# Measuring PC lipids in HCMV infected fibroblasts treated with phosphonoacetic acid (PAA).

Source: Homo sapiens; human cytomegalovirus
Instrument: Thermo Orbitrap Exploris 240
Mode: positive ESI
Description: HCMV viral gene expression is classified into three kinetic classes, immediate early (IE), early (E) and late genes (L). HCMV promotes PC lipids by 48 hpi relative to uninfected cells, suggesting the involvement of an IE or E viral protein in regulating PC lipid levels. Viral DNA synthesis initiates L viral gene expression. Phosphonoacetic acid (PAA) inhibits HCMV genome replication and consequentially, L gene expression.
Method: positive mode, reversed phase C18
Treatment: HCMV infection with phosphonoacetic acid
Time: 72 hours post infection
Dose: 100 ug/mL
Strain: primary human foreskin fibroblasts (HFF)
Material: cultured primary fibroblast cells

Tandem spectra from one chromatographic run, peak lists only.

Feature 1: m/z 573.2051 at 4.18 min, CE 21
[105.0701,172] | [180.7794,190] | [203.0853,999] | [479.0134,224] | [504.0959,168]

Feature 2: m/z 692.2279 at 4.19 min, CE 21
[88.9462,999] | [93.9684,790] | [193.8611,784] | [219.7455,757] | [243.0695,775] | [331.9470,972] | [405.9814,914] | [658.2167,941]

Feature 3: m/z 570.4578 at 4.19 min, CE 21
[70.9780,446] | [89.0596,622] | [142.9189,452] | [168.0110,510] | [371.2276,567] | [546.0059,469] | [570.4577,999]

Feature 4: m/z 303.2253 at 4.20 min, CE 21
[102.1278,999] | [127.8315,305]

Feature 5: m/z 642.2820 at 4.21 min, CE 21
[80.9484,169] | [88.1122,206] | [93.0690,206] | [203.0850,999] | [221.0105,170] | [264.3083,172] | [297.7049,196] | [415.1307,181] | [474.2614,187]

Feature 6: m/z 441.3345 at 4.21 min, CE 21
[187.0056,184] | [373.3230,134] | [395.6708,159] | [441.3343,999]

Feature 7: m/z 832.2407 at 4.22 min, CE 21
[125.9448,44] | [144.8274,48] | [148.1155,44] | [198.0570,49] | [221.0840,88] | [239.0948,112] | [281.0507,121] | [299.0616,180] | [338.9232,53] | [355.0702,494] | [359.0282,129] | [415.0387,116] | [832.2397,999]

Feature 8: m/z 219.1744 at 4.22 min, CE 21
[92.8727,30] | [131.1268,26] | [131.9237,30] | [193.8903,25] | [219.1742,999]

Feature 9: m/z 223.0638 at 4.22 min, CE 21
[123.8798,30] | [149.0235,55] | [189.0698,33] | [207.0331,71] | [211.1731,30] | [223.0637,999]

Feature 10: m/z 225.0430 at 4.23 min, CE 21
[70.0836,177] | [100.1119,999] | [102.1276,775] | [109.8544,204] | [225.0426,356]

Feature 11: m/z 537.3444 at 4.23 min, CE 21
[60.9252,114] | [184.0732,999] | [273.7648,128] | [313.9033,115] | [331.8975,102] | [464.7867,123] | [537.3443,520]

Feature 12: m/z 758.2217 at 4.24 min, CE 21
[114.8836,27] | [149.0447,100] | [221.0841,62] | [225.0432,42] | [239.0949,31] | [281.0512,151] | [299.0616,285] | [341.0176,115] | [355.0706,145] | [359.0276,158] | [415.0362,133] | [429.0869,129] | [503.1065,77] | [758.2211,999]

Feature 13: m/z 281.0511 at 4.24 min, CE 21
[55.0675,90] | [71.9572,97] | [145.1857,101] | [151.9716,91] | [281.0508,999]

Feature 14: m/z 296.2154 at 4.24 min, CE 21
[86.0119,34] | [125.1074,176] | [178.8729,38] | [207.1857,453] | [281.0514,120] | [296.2155,999]

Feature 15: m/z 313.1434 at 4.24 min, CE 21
[91.0544,411] | [168.0363,186] | [240.8331,179] | [281.0508,445] | [299.0620,999] | [299.2593,214]

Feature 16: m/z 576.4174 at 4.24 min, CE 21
[95.9182,207] | [102.1278,999] | [214.2226,227] | [241.9742,216] | [269.7898,230] | [401.3109,244] | [576.4146,426]

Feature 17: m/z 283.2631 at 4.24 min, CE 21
[52.9214,156] | [59.9503,160] | [82.8766,154] | [268.9604,197] | [277.7311,142] | [280.0100,172] | [283.2630,999]

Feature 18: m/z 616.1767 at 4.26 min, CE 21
[91.8900,50] | [390.8402,56] | [496.4367,67] | [496.4787,59] | [616.1764,999]

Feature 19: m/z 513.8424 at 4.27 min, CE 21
[115.1138,412] | [184.0733,999] | [306.7751,335] | [368.3850,328]

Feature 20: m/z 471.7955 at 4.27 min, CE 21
[53.5674,998] | [54.1681,999] | [61.4770,855] | [88.4982,841] | [162.4167,827] | [357.1294,930] | [379.0441,929] | [379.6982,933]

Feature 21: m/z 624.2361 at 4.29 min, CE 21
[86.8938,188] | [108.9306,161] | [134.1310,164] | [148.9199,187] | [156.0655,168] | [199.7924,159] | [203.0114,160] | [203.0849,999] | [221.0847,331] | [239.0946,218] | [263.8354,194] | [295.1026,359] | [369.1220,240] | [624.2350,595]

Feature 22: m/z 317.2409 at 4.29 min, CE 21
[82.9034,311] | [96.0381,348] | [101.9366,312] | [102.1278,999] | [176.8121,321] | [178.0883,353] | [299.1616,961]

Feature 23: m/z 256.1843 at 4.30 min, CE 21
[88.0757,53] | [102.0914,52] | [194.0090,125] | [256.1844,999]

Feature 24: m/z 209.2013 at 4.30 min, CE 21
[64.0076,11] | [149.0233,24] | [191.1789,13] | [193.1696,10] | [209.2011,999]

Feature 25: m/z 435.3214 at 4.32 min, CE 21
[64.3041,904] | [74.2174,914] | [77.3979,950] | [80.2970,939] | [97.1811,913] | [152.0344,920] | [159.5202,999] | [178.6601,914] | [367.0382,972]

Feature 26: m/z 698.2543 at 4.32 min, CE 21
[171.2110,153] | [221.0842,392] | [225.0428,216] | [239.0947,478] | [295.1032,507] | [369.1210,326] | [698.2540,999]

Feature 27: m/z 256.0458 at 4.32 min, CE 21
[88.0756,333] | [194.0091,640] | [256.0459,999]

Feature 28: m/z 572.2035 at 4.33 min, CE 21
[64.9595,172] | [82.0335,177] | [82.9592,193] | [102.1236,169] | [107.9131,189] | [179.0274,201] | [184.0735,414] | [203.0854,999] | [219.1958,246] | [265.1027,188] | [274.1599,184] | [359.7001,189] | [407.0321,203]

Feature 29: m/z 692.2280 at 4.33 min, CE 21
[79.0809,971] | [80.9478,999] | [201.1361,956] | [316.8028,992] | [502.4553,897]

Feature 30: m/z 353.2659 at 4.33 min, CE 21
[63.0688,91] | [66.9032,93] | [80.9479,94] | [181.2205,84] | [203.0855,486] | [203.7841,78] | [249.0241,86] | [353.2664,999]

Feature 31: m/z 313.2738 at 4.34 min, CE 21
[56.0122,124] | [63.9024,122] | [91.0543,198] | [101.0250,118] | [103.0128,115] | [149.0237,137] | [180.0041,116] | [281.0510,394] | [290.2332,123] | [299.0618,999] | [299.2588,120] | [300.0620,147] | [313.2738,887]

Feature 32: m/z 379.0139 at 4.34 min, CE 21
[52.1657,475] | [58.7199,502] | [60.0471,482] | [83.0501,520] | [92.7718,550] | [94.6939,449] | [98.6702,514] | [104.2176,543] | [205.5699,504] | [215.4900,500] | [346.9732,999]

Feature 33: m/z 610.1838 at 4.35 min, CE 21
[73.0471,90] | [85.0194,73] | [123.9118,64] | [158.8372,73] | [203.0853,439] | [239.0949,89] | [281.0511,121] | [285.0097,135] | [355.0699,658] | [361.9294,84] | [610.1829,999]

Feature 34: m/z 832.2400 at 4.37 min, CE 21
[149.9880,44] | [221.0842,81] | [239.0953,91] | [240.2336,45] | [281.0514,102] | [299.0618,125] | [355.0697,491] | [383.4159,45] | [415.0381,66] | [429.0894,81] | [507.2292,45] | [571.9105,46] | [656.5668,46] | [832.2401,999]

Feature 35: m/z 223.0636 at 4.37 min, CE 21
[149.0232,56] | [207.0331,99] | [223.0636,999]

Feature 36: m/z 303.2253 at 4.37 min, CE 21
[56.9888,230] | [102.1278,999] | [152.9630,262] | [175.0301,300] | [237.1342,396]

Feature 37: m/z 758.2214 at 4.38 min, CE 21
[91.0577,26] | [149.0452,72] | [221.0844,92] | [225.0435,43] | [239.0952,72] | [281.0512,174] | [299.0617,313] | [341.0183,92] | [355.0698,151] | [359.0281,128] | [415.0381,110] | [429.0887,133] | [503.1062,114] | [758.2212,999]

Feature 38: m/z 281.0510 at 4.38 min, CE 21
[62.9343,69] | [66.9026,83] | [83.0854,73] | [95.0139,71] | [156.1603,69] | [189.1380,65] | [235.8734,67] | [281.0512,999]

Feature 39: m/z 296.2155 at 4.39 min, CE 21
[90.9765,41] | [120.9580,27] | [121.9619,23] | [125.1073,243] | [140.8576,27] | [151.2000,28] | [207.1855,488] | [281.0511,139] | [296.2154,999]

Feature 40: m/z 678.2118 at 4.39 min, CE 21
[95.9572,143] | [100.9776,162] | [203.0851,999] | [323.9766,152] | [424.9506,194] | [438.9661,430] | [452.9823,346] | [470.9926,241] | [527.0527,248] | [555.0846,194] | [558.6666,188] | [578.1507,163]

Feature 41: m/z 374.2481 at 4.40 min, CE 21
[77.9133,652] | [91.0722,647] | [291.0019,752] | [358.0695,999]

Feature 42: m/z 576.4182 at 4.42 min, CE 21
[64.0942,156] | [102.1277,999] | [130.8776,157] | [206.8930,152] | [225.8117,123] | [238.1886,138] | [394.9564,135] | [576.4154,375]

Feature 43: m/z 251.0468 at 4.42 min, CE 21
[50.9442,41] | [86.0030,49] | [99.8834,42] | [143.9160,41] | [174.9922,58] | [203.0849,281] | [246.7699,43] | [251.0468,999]

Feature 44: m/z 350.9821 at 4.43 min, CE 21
[60.0404,815] | [127.9062,705] | [275.1769,913] | [297.8869,999] | [302.1854,764]

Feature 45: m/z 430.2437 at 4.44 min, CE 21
[64.0249,234] | [87.0654,226] | [98.9842,384] | [128.9364,211] | [158.9640,574] | [311.2715,223] | [311.2944,692] | [359.0284,339] | [360.0287,280] | [430.2433,999]

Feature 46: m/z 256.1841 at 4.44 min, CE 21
[88.0756,76] | [194.0096,115] | [256.1843,999]

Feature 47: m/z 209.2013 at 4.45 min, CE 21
[111.0151,9] | [136.1569,9] | [139.8687,8] | [149.0232,45] | [182.8665,8] | [207.1275,9] | [209.2011,999]

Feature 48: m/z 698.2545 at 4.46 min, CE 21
[109.8804,221] | [189.0177,263] | [221.0842,502] | [225.0427,379] | [239.0945,469] | [295.1029,616] | [369.1216,266] | [453.4127,213] | [618.9119,217] | [698.2533,999]

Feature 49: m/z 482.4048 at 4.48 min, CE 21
[76.8815,147] | [80.9478,239] | [87.9104,154] | [89.0597,452] | [104.1070,188] | [104.1353,161] | [133.0858,337] | [177.1130,165] | [184.0738,195] | [191.1591,176] | [283.1751,536] | [465.3781,379] | [482.4058,999]

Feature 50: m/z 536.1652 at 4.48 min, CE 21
[69.0382,356] | [75.1050,276] | [281.0533,394] | [299.0614,570] | [353.0036,308] | [488.4914,359] | [536.1658,999]

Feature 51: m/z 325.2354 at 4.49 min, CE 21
[202.0664,29] | [203.0858,79] | [325.2347,999]

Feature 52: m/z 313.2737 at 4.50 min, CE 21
[66.9291,99] | [91.0541,114] | [149.0233,126] | [277.8949,87] | [281.0505,263] | [297.0464,126] | [299.0616,999] | [300.0628,98] | [313.2734,943]

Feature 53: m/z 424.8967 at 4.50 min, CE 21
[96.9111,178] | [119.9173,189] | [158.9641,999] | [163.0560,202] | [192.0384,195] | [207.8468,193] | [237.1556,208] | [386.3704,205] | [407.3372,411] | [424.8965,447]

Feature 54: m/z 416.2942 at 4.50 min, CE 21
[67.9430,801] | [71.9297,768] | [107.0700,999]

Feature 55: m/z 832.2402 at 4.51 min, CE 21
[138.9880,45] | [144.8682,46] | [149.0450,88] | [239.0952,81] | [281.0519,64] | [285.0099,52] | [299.0620,147] | [355.0698,531] | [412.8710,44] | [415.0355,90] | [429.0878,100] | [716.8359,44] | [770.1886,43] | [832.2409,999]

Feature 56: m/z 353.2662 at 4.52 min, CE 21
[54.0410,73] | [80.0395,65] | [80.9480,99] | [85.9571,56] | [87.0704,63] | [203.0849,288] | [294.0063,60] | [353.2664,999]

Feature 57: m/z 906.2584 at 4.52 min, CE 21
[143.1650,155] | [177.9727,133] | [195.1458,139] | [221.0853,139] | [376.2392,140] | [429.0895,217] | [679.7988,172] | [906.2659,999]

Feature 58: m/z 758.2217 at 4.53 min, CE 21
[149.0448,88] | [221.0842,80] | [225.0428,35] | [239.0950,59] | [281.0508,112] | [299.0615,253] | [341.0179,93] | [355.0703,136] | [359.0286,139] | [415.0361,146] | [429.0882,100] | [503.1075,76] | [747.2733,28] | [758.2211,999]

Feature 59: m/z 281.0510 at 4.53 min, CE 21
[58.0615,61] | [120.0162,65] | [203.0858,265] | [281.0511,999]

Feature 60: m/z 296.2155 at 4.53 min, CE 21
[60.0009,30] | [83.0863,23] | [90.9767,40] | [93.0424,22] | [125.1073,215] | [200.9292,29] | [207.1855,423] | [267.0488,21] | [275.8675,24] | [281.0505,135] | [296.2155,999]
